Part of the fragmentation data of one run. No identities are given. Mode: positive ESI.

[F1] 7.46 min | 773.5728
strong (>30%): 184.074
medium (5-30%): 402.737 510.226 275.086 396.969 629.544 125.001 548.044 321.085 171.116 546.351 177.015 234.945 710.976 558.118 186.075 383.878 189.050 594.569 628.544 202.010 225.146

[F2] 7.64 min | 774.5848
strong (>30%): 184.072
medium (5-30%): 135.121 149.144 632.560 603.552 261.226 462.145 592.544 371.405 151.147 579.542 463.513 185.069 222.873 385.274 190.025 252.270 503.972 265.264 755.130 146.101 337.274

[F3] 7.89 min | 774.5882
strong (>30%): 184.072
medium (5-30%): 185.075 385.269 631.563 104.106 184.117 634.613 526.394 286.127 659.066 575.872 737.470 120.962 136.040 630.448 587.503 282.276 630.548 633.562 264.263 366.156 591.523

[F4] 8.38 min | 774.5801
strong (>30%): 184.073
medium (5-30%): 774.574 185.075 634.583 81.071 633.567 592.552 186.071 190.022 91.040 177.065 86.098 165.162 129.859 181.858 758.578 97.101 227.110 342.798 195.000 759.578
weak (<5%): 264.262

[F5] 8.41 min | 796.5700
strong (>30%): 184.073
medium (5-30%): 794.596 659.604 725.536 666.481 775.543 316.022 607.553 623.515 295.305 510.382 656.558 627.526 216.980 602.593 599.484 653.543 146.983 538.509 740.486 195.133 762.220

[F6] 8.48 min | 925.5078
strong (>30%): 922.005
medium (5-30%): 923.011 338.274 782.564 370.864 182.083 303.168 824.479 186.074 923.526 923.984 110.071 264.261 809.572 398.371 783.578 808.576 839.651 337.273 366.132 604.540 860.643

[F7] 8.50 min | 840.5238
strong (>30%): 184.073
medium (5-30%): 783.564 575.499 578.507 782.560 781.526 644.640 146.989 599.500 780.588 120.964 233.025 779.614 274.996 632.611 580.532 340.292 182.035 721.471 135.118 305.979 552.267

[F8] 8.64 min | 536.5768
strong (>30%): 536.576
medium (5-30%): 515.122 266.295 147.060 264.258 88.077 345.183 284.296 221.987 282.287 498.289 146.979 522.515 231.091 390.296 528.221 533.461 337.197 408.738 281.306 311.291 325.277

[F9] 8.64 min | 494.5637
strong (>30%): 494.568
medium (5-30%): 162.050 164.117 175.039 270.277 282.287 242.283 363.036 242.249 137.129 257.264 454.184 184.076 244.112 284.297 364.173 196.201 175.147 475.274 387.916 256.261 418.335

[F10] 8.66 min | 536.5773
strong (>30%): 536.575
medium (5-30%): 397.373 161.007 522.512 282.275 194.213 140.064 284.294 341.309 365.195 393.275 351.256 314.149 260.774 383.423 496.831 180.112 268.300 265.264 463.809 184.074 300.290

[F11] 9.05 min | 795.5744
strong (>30%): 184.072
medium (5-30%): 185.076 739.528 651.524 652.529 653.549 211.251 164.007 792.546 655.608 735.570 760.586 791.633 782.571 725.578 795.586 111.114 654.559 655.565 727.563 367.333 741.545

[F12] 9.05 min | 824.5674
strong (>30%): 184.072
medium (5-30%): 641.510 741.543 86.098 146.981 685.622 765.497 766.502 600.497 295.972 86.009 213.156 477.965 648.633 264.269 618.656 810.579 631.643 164.015 384.381 121.100 392.136

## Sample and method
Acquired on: maXis
Run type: blank
Data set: 3D WinCF Tubes
